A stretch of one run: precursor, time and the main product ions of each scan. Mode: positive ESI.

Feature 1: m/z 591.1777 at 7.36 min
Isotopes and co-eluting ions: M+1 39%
```text
60.0717	18
86.0961	36
90.0339	18
126.8467	18
129.1122	18
145.9685	18
152.0550	18
156.0476	18
171.0767	36
175.8595	18
196.0041	18
217.0565	18
219.8211	18
280.7263	18
283.0174	18
293.2293	18
311.1371	18
313.3075	18
322.3722	18
334.0942	18
354.2511	18
418.2040	18
421.1290	18
441.8575	15
442.4544	15
442.8625	15
443.4423	15
449.6640	18
451.8422	18
462.0713	18
463.4892	18
504.7799	18
506.2967	36
573.1437	18
578.9487	18
591.1724	100
```

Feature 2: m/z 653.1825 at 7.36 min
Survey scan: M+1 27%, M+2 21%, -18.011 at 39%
```text
43.9889	3
58.0510	3
71.0463	3
130.0641	3
144.9837	3
171.0859	26
177.9305	3
197.0483	3
223.0753	3
230.9092	3
238.9501	3
243.0605	3
245.0694	6
303.3407	3
326.1556	3
346.0699	3
349.1224	6
352.7872	3
357.7672	3
381.1111	3
384.0882	3
399.9199	3
421.0973	10
432.2590	3
446.0327	3
450.0784	6
471.1299	6
487.1039	6
498.1302	3
499.0999	3
524.0828	6
532.9028	3
563.2847	3
591.1690	100
591.3433	6
653.1828	10
```

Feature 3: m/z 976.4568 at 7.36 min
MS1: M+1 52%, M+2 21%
```text
150.1598	14
231.9740	14
251.9415	14
253.1610	14
265.9915	14
309.8766	14
349.1303	14
361.0710	14
370.1104	14
374.8733	14
431.2194	14
510.9399	14
518.9222	14
528.2413	14
540.9398	14
591.1827	57
627.1204	14
630.8495	14
642.0602	14
653.1110	14
653.2942	14
653.7972	12
655.1526	12
663.5862	12
664.0497	12
686.1223	14
690.0188	14
700.9670	14
823.4034	14
838.1031	14
851.6324	14
884.3615	14
937.3358	14
958.4331	14
958.8900	14
976.4511	100
```

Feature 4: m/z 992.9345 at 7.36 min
```text
189.8031	33
219.0737	33
225.9348	33
323.4025	33
363.4490	33
369.1782	33
389.2477	33
413.9584	33
455.2722	33
458.4051	33
466.3437	33
471.2488	33
490.8580	33
515.7321	33
516.2556	67
538.2367	33
556.2357	33
565.0706	33
570.3076	33
577.4449	33
591.2989	33
609.2236	33
672.5001	33
694.1782	33
764.3888	33
778.0917	33
788.6688	33
790.0784	33
793.1745	33
808.4061	33
824.4603	33
866.0390	33
872.8682	33
884.4742	33
976.4599	100
992.9224	67
```

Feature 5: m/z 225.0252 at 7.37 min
```text
44.0523	17
56.0502	9
70.0713	34
77.0409	9
81.0602	9
82.0642	9
83.0013	9
84.0868	9
88.0224	43
90.0206	46
96.0851	100
101.0124	17
105.0405	9
111.0068	26
113.1119	9
114.1110	9
116.0135	9
122.1039	9
124.0340	9
125.1021	9
136.0292	43
139.1348	17
147.0692	7
148.0457	7
151.0136	7
151.1276	7
152.9784	7
153.1609	7
153.8783	7
155.0941	7
159.0021	7
166.1279	9
197.0780	9
205.2158	9
208.1859	17
214.9993	9
```

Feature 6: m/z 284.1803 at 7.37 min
```text
48.9280	33
60.0859	33
70.0654	67
73.0312	67
83.0615	33
85.0353	33
88.0197	33
89.0658	33
90.0166	33
98.0666	67
100.0246	33
101.0434	33
108.0476	67
109.0301	67
110.0759	100
113.0506	33
126.0581	67
136.0620	100
137.0572	33
138.0577	33
142.0560	33
146.1011	33
147.8252	33
151.0533	33
152.0672	33
156.0758	33
165.0663	33
166.0519	33
168.0718	67
185.0586	33
189.1648	33
196.9281	33
206.0198	33
208.0987	33
210.0903	100
224.7809	67
```

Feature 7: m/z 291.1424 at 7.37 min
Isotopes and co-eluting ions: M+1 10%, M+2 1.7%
```text
70.0666	100
72.0831	4
88.0422	19
112.0889	4
113.0745	7
115.0874	11
116.0740	51
131.0485	10
133.1013	8
134.0499	7
158.0979	7
159.0801	14
176.0740	22
228.1054	4
246.1157	12
291.1395	8
```

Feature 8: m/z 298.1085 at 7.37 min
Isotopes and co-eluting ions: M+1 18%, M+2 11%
```text
57.0500	10
58.0660	10
61.0155	20
68.8800	10
70.0677	96
72.0831	20
72.8823	10
75.0202	10
81.0425	10
87.0468	10
88.0422	30
97.0297	10
112.0576	10
113.0775	10
115.0904	30
116.0740	100
120.0826	10
131.0549	10
133.1045	10
134.0531	20
136.0653	56
140.0447	10
150.1151	10
157.1134	20
158.0661	20
159.0766	20
164.0928	10
165.0627	10
166.1044	10
176.0740	98
183.0814	20
193.1207	20
210.0943	20
239.1240	40
246.1201	40
291.1395	20
```

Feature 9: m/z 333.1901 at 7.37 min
```text
80.0487	5
84.0829	8
97.0325	10
98.0345	5
98.9886	5
102.0589	5
106.0338	5
123.0608	82
124.0637	28
130.0930	10
136.0653	100
137.0671	29
147.1169	8
159.0819	5
232.0940	5
233.0863	5
```

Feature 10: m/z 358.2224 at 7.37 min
```text
52.9965	27
56.0513	27
70.0642	27
84.0816	27
109.0712	13
116.0725	13
120.9698	27
123.0592	100
124.0575	13
129.1059	67
136.0636	40
137.0671	27
143.0409	27
156.0582	13
159.0854	27
186.1269	27
186.8851	27
208.1170	13
213.0933	13
226.1209	13
230.1156	13
237.1159	13
238.0777	13
243.1000	40
254.9621	11
256.9474	13
263.8871	13
271.1205	13
289.1215	13
293.2319	13
307.0999	13
313.1136	13
323.1828	27
328.0442	13
340.1738	13
341.1179	27
```

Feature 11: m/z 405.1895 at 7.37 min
```text
72.0783	20
84.0855	20
96.0328	20
97.0311	80
125.1147	20
129.0260	20
130.0577	20
136.0669	40
167.0549	20
175.1279	60
185.0529	20
203.0672	20
211.9562	20
213.0933	60
231.0695	20
238.1037	20
245.7785	20
255.1214	20
259.0875	20
264.9978	17
272.1002	20
286.2254	20
290.1595	80
291.7105	20
307.1368	20
308.0956	20
310.1168	20
326.1481	20
340.8117	20
347.1821	20
358.1423	20
370.1538	20
387.1130	20
388.1451	20
398.1711	20
405.1929	100
```

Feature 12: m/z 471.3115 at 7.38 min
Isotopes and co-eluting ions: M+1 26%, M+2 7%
```text
70.0642	5
72.0819	100
225.0929	10
291.1299	5
325.2350	5
372.2414	5
374.1772	5
```

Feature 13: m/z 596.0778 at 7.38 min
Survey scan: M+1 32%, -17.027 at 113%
```text
51.9267	8
72.0843	16
97.0311	100
136.0817	8
138.1387	8
176.9964	8
209.0506	8
225.0971	8
227.0559	8
243.9773	8
246.1906	8
252.9643	8
274.9824	25
281.7351	8
292.9937	25
294.2073	8
296.9521	8
307.0407	25
312.9147	8
326.0466	8
343.6508	8
357.0660	8
373.3865	8
377.6677	8
393.9813	8
405.0232	41
434.3069	7
435.2271	7
454.3103	8
466.7568	8
471.1575	8
471.3161	16
498.1085	16
514.1154	8
563.0981	8
578.1816	8
```

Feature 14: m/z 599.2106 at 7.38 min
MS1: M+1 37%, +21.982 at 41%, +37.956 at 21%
```text
67.9442	25
97.0394	25
128.8457	25
182.8913	25
185.0988	25
193.9437	25
201.9413	25
214.0648	25
231.0973	25
259.1146	25
274.9754	25
277.3412	25
281.2518	25
295.1047	75
313.8626	25
323.0919	100
341.1283	25
359.7905	25
396.0734	25
405.0175	25
406.1497	25
417.0697	25
452.1531	75
470.1270	25
483.8466	25
487.2065	25
496.0686	25
500.5077	50
501.0895	25
518.2023	25
563.1915	50
581.2235	25
588.2173	25
596.2030	25
596.3094	25
597.2913	25
```

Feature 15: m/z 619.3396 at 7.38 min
```text
61.0231	50
67.0655	50
70.0666	50
110.0744	50
129.1091	100
179.0327	50
191.8689	50
213.0502	50
229.0934	50
285.8308	50
288.0829	50
292.1187	50
329.0785	50
399.1953	50
422.0959	43
436.2685	50
452.1411	50
462.9873	50
463.3563	50
473.2005	50
478.0308	43
478.4396	43
491.2039	50
496.3097	50
514.2875	50
517.8121	50
519.2778	50
553.2337	50
563.1715	50
581.1863	50
599.2438	50
600.9858	50
601.1650	50
601.3166	50
602.1095	50
602.3061	100
```

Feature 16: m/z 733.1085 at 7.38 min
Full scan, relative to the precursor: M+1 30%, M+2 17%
```text
70.0677	40
72.0843	20
86.1000	40
136.0620	40
159.0801	20
174.9680	20
185.0185	20
208.0764	40
236.1992	20
310.9960	20
328.9689	20
348.0782	40
386.0298	20
392.7131	20
398.7097	20
410.0306	20
413.0698	20
424.1918	20
444.0583	20
474.8957	20
508.0249	20
524.0927	20
530.2752	20
541.2473	20
562.9781	20
578.3235	20
579.7912	20
592.0034	20
593.2829	20
604.0491	80
619.1711	20
619.3250	100
622.0595	40
644.3416	20
650.2878	20
733.1149	80
```

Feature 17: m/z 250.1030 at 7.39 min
```text
42.9281	21
44.0374	21
56.0555	21
58.0329	21
70.0654	25
72.0831	75
76.0217	50
81.0312	25
97.0352	100
99.0558	25
101.0604	25
103.0380	25
112.0234	25
127.0225	25
128.0382	25
132.1755	25
136.0669	50
140.0215	50
147.0641	25
148.0748	25
162.0827	75
162.9570	25
164.8786	21
165.8618	25
168.1083	21
169.1448	50
171.2165	21
172.9014	21
174.0936	21
176.0647	25
176.7871	21
177.0619	21
177.9063	21
186.0273	25
205.0648	50
250.1069	75
```

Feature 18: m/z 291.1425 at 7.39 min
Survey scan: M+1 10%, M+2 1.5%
```text
70.0666	100
72.0831	5
88.0409	26
112.0904	5
113.0775	6
115.0904	10
116.0740	44
131.0501	6
133.1029	6
134.0515	9
141.0711	4
158.0625	10
159.0819	17
176.0759	16
228.1033	4
246.1201	9
291.1443	8
```

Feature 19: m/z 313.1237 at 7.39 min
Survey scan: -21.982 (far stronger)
```text
70.0654	75
72.0819	9
74.0266	9
84.0803	18
88.0422	28
91.0623	18
98.0387	9
110.0745	18
112.0963	9
113.0715	28
115.0874	28
116.0740	100
120.9651	9
126.1465	9
128.0764	9
131.0501	9
133.0981	18
134.0548	9
137.0737	9
138.1089	18
149.0255	9
158.1014	28
159.0837	46
162.0720	9
167.0821	9
176.0721	61
179.0948	18
180.0779	18
197.1076	18
210.1025	9
228.1139	9
246.1179	28
250.1003	18
273.1352	18
291.1395	37
295.0324	18
```

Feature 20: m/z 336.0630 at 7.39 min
```text
41.9904	6
60.0293	6
61.0286	13
68.0671	6
70.0395	6
80.0587	6
84.0481	42
86.1027	6
87.0638	6
97.0311	65
98.0346	13
98.9579	6
104.1122	13
108.0360	6
112.0487	6
123.0608	57
124.0434	100
126.0581	26
129.1075	13
133.0640	32
136.0489	6
138.0594	6
142.0376	6
186.0886	13
201.1054	6
202.9792	6
204.0879	6
220.0401	6
220.9416	6
230.2457	6
234.8986	6
258.0570	6
262.0571	13
273.1886	6
300.0845	6
318.1672	6
```

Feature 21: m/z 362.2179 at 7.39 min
```text
84.0816	16
86.0987	8
101.0745	8
129.1043	51
131.0566	8
132.9408	8
133.0624	8
134.0548	8
136.0407	8
147.0829	39
150.0807	100
154.0528	8
158.0838	8
175.0089	8
176.0647	8
184.0811	8
194.0338	8
195.0826	31
207.0641	8
221.0607	8
222.1360	8
224.1493	7
226.8315	7
227.8232	7
228.8107	7
239.1675	16
240.1379	16
251.0769	7
266.9575	8
285.0094	8
296.0930	8
302.0792	8
326.2192	8
344.0860	8
344.2086	16
345.1974	8
```

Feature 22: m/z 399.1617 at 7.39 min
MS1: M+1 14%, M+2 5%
```text
56.0492	4
97.0297	27
102.0575	25
136.0669	56
163.0503	4
250.1047	100
298.1133	5
```

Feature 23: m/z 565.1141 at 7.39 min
```text
74.0266	6
97.0339	21
102.0560	14
136.0636	48
226.0871	6
231.0546	6
245.0630	6
250.1025	100
258.0683	6
264.0972	6
277.0605	6
298.1133	6
361.0846	6
436.1071	14
451.0422	6
490.1175	11
547.2505	6
```

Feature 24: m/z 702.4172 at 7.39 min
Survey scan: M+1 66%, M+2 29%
```text
115.0904	5
150.1823	5
245.0652	5
256.1394	5
258.0683	5
260.0770	5
264.0424	5
301.3688	5
323.3016	5
333.0882	10
344.1121	5
359.1191	5
373.1449	5
384.6505	5
407.7175	5
413.0842	5
426.0319	5
429.2083	5
436.1277	5
450.0309	5
466.0193	5
530.1523	5
552.7778	10
562.0416	5
580.0553	5
585.3237	10
612.7499	5
615.5187	5
627.1173	5
633.7158	5
636.6946	5
640.6405	5
649.8185	5
684.4046	10
685.0518	5
702.4156	100
```

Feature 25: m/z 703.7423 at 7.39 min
```text
70.0725	100
86.0974	100
98.8698	100
104.0548	100
135.9620	100
137.8349	100
151.1639	100
185.1332	100
223.0166	100
249.1211	100
250.1247	100
264.1406	100
314.9966	100
366.7549	100
426.9549	100
430.2484	100
440.9867	100
443.2384	100
468.0117	100
506.9613	100
508.1359	86
519.1690	86
519.9122	86
523.3659	86
539.3102	100
564.0424	100
575.9468	100
580.0621	100
580.9966	100
583.3296	100
624.1118	100
635.3053	100
647.1022	100
659.3396	100
698.0497	100
703.7348	100
```

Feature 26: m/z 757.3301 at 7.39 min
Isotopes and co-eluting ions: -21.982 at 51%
```text
60.9968	100
110.0759	100
130.0626	100
148.0714	100
155.0819	100
252.2742	100
295.6748	100
298.1740	100
312.8601	100
348.0573	100
384.8821	100
396.9886	100
491.2974	100
498.3156	100
507.3790	100
512.1322	100
553.2900	100
560.9426	86
562.7982	86
564.9072	86
565.0977	86
568.5238	86
570.8215	86
575.2589	86
575.6635	86
576.4460	86
577.7492	86
578.5061	86
578.8206	86
579.5308	86
605.7014	100
613.1501	100
613.2719	100
703.7497	100
704.0555	100
750.3846	100
```

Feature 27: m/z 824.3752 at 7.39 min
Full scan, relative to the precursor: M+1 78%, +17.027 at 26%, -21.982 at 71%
```text
101.9141	11
136.0833	11
204.1060	11
311.1224	22
321.1170	11
359.9026	11
375.1702	11
384.9152	11
426.4962	11
427.3121	11
499.6938	11
501.2375	11
567.3516	11
593.4918	11
608.2739	11
618.4790	9
620.5393	9
623.2590	9
624.8072	9
626.0654	9
627.2229	9
628.3461	11
633.6450	9
635.9891	9
636.3613	9
636.5421	9
695.1639	11
733.3052	11
749.8187	11
757.1136	11
757.3379	22
757.7866	22
790.0118	11
807.1963	11
812.8600	11
824.3761	100
```

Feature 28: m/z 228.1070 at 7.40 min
```text
45.9347	50
66.0737	50
70.0678	100
72.9159	50
78.9510	50
83.0615	50
84.0855	50
112.0532	50
116.8718	50
140.8259	43
141.0361	43
142.1632	43
144.0225	43
146.0128	43
146.8222	43
150.0979	43
150.9842	43
154.0824	50
157.0940	43
162.1489	43
166.8842	43
167.1294	50
167.8878	43
169.0242	43
170.7993	43
171.1503	43
171.9695	43
174.1473	43
175.8764	43
177.9082	43
184.1059	50
184.8159	43
185.1026	43
187.0427	43
190.1131	43
190.2255	43
```

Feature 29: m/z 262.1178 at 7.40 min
```text
44.0504	5
46.0653	4
60.0816	5
71.0760	5
72.0831	4
84.0855	16
85.0315	5
86.0988	77
98.9873	4
142.0376	4
158.9543	12
161.9700	5
166.9623	9
184.9726	100
202.9872	9
244.0520	4
```

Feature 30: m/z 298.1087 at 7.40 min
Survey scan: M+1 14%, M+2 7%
```text
44.0514	10
46.9885	10
59.0533	10
61.0100	10
62.0407	10
69.0364	10
86.1001	10
96.9148	10
100.9714	10
120.9481	10
128.0653	10
136.0653	100
136.9372	20
145.0346	10
159.0341	10
160.9717	10
161.9700	10
166.1026	10
177.0993	10
178.1032	30
179.9780	20
184.9707	30
185.1409	10
193.1207	20
194.1024	10
197.1471	10
200.0366	10
206.0844	10
218.1056	10
239.1219	20
240.9400	10
242.2310	10
244.9244	20
262.1140	10
262.9360	20
280.1875	10
```

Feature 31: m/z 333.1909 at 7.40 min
```text
78.0371	7
80.0487	5
84.0829	5
97.0297	14
98.0346	10
98.9859	5
106.0281	7
123.0577	81
124.0638	37
125.0613	5
129.1027	7
136.0686	100
137.0704	31
141.0728	5
147.1221	5
216.0412	5
```

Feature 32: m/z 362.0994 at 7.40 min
```text
84.0842	20
86.0975	10
121.0594	5
123.0561	15
124.0606	10
128.0939	5
129.1059	25
130.0882	10
136.0669	15
137.0622	5
147.0846	10
150.0824	100
151.0533	10
152.0187	5
164.9003	5
166.0700	5
167.0549	5
169.0663	5
172.9883	5
179.0591	5
184.0792	10
185.9698	5
193.1324	5
198.8676	5
202.0952	5
204.0980	5
212.0381	5
216.0929	10
223.0502	5
233.0199	5
234.1475	5
239.1589	10
240.1422	5
241.1298	5
250.9812	5
285.0047	10
```

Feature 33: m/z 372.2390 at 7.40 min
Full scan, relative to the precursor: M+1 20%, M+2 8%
```text
70.0642	50
74.0592	17
84.0842	50
89.1255	17
105.0694	17
110.0715	50
111.0438	33
116.0407	17
123.0608	83
129.1075	100
130.0546	17
138.0611	17
142.1498	17
147.0812	50
150.0790	17
156.0776	17
163.0360	17
164.1000	17
166.0682	17
167.0458	17
169.1046	33
177.0133	17
198.9885	17
208.1637	17
216.9138	17
221.0628	17
223.8422	17
226.1590	33
227.1195	17
231.1016	17
232.8676	17
242.9884	17
244.1354	83
257.1796	17
267.1252	17
372.2442	50
```

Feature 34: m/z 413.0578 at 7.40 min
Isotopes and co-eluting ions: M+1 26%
```text
67.0886	10
69.0375	10
70.0701	10
72.0843	19
83.0743	10
95.9199	10
97.0352	48
101.9354	10
110.0627	10
111.0512	10
112.0442	10
123.0577	100
129.1011	10
130.0546	10
136.0587	10
145.0684	10
147.0795	19
184.0601	10
191.0755	10
208.0076	10
209.0243	10
212.0975	10
239.1263	10
241.1276	10
244.1398	10
258.1180	10
285.9806	10
294.9165	19
337.1169	10
340.9259	10
354.1482	10
357.0528	10
364.3259	10
370.7111	10
372.2442	10
378.2060	19
```

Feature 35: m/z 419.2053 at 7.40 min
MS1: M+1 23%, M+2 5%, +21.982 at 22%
```text
57.0733	10
70.0701	10
71.0902	20
84.0468	20
85.1028	10
110.0715	10
112.0517	10
113.0701	10
115.0905	20
116.0786	10
123.0499	10
133.0867	10
139.0918	10
149.0323	30
158.0979	20
167.0422	10
175.1317	100
181.0656	20
189.1358	10
199.0817	20
217.0898	20
227.0771	20
229.2871	10
230.1114	10
238.9785	10
244.1003	10
245.0828	20
246.1378	10
273.1352	10
275.1736	10
277.9502	20
283.9617	10
290.1596	30
304.1737	40
401.2000	20
402.1717	30
```

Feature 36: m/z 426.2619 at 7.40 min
```text
70.0654	6
85.0807	6
97.0297	17
112.0547	6
136.0637	100
319.1482	6
419.2108	6
426.2582	16
```

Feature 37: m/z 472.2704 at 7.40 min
```text
70.0713	12
72.0843	100
73.0828	23
85.0872	12
86.1053	12
95.0150	12
111.0512	12
115.0678	12
123.0655	12
126.0929	12
129.0660	12
136.0653	46
160.0619	12
165.0808	12
175.0573	12
195.1748	12
212.0402	12
225.1161	12
226.0744	12
244.1750	23
255.7774	12
270.1334	12
274.1279	12
275.1177	12
292.1140	23
293.1814	12
298.7178	12
344.1695	12
355.9728	12
358.1823	12
373.2563	23
374.0522	12
375.1729	12
388.1036	23
405.2043	12
472.2717	78
```

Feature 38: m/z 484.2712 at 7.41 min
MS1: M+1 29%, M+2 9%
```text
63.9649	3
70.0678	5
101.0618	5
114.1276	3
118.9917	3
152.0672	5
157.1152	5
177.0488	5
183.1308	5
195.0747	3
200.1638	3
213.1344	8
227.1216	5
255.1170	11
268.1436	3
272.1513	56
278.9210	3
290.1476	3
293.0779	3
308.0020	3
328.1538	3
329.2264	3
342.2090	3
342.3858	3
342.7968	5
345.9917	3
352.1200	3
355.0930	3
369.2000	3
370.6867	3
372.3798	3
386.0824	3
424.0327	5
467.2428	5
472.3206	5
484.2734	100
```

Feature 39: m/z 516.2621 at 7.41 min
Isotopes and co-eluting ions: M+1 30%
```text
62.0794	8
70.0654	17
100.0289	8
136.0686	17
174.8547	8
175.1187	17
213.1303	17
225.0381	8
227.0835	8
234.1174	8
246.8814	8
254.1572	8
255.1260	8
257.0737	8
270.1288	8
272.1559	17
272.7126	8
275.0687	8
297.0030	8
314.1715	8
324.8196	8
325.1540	8
356.9997	8
364.7525	8
366.1630	8
367.1210	8
383.2049	8
384.2014	17
387.2209	17
401.2366	66
454.2025	8
456.5538	8
467.2337	8
472.2717	17
484.2672	33
516.2623	100
```

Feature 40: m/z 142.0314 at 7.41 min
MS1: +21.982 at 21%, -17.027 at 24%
```text
44.0513	100
```

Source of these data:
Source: Homo sapiens
Instrument: ABI Sciex 6600 TripleTOF
Study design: Untargeted metabolomics of MCF-7 breast cancer cells comparing control cells with YEATS4 knockdown cells. The study tests how this histone crotonylation reader affects fatty acid metabolism. Pooled QC samples were also run.
Genotype: wild type
Material: breast cancer cells
Strain: MCF-7
Sample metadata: chromatography: Reversed phase; ACQUITY UPLC BEH Amide (100 x 2.1mm,1.7um); treatment: Wild-type
Dataset: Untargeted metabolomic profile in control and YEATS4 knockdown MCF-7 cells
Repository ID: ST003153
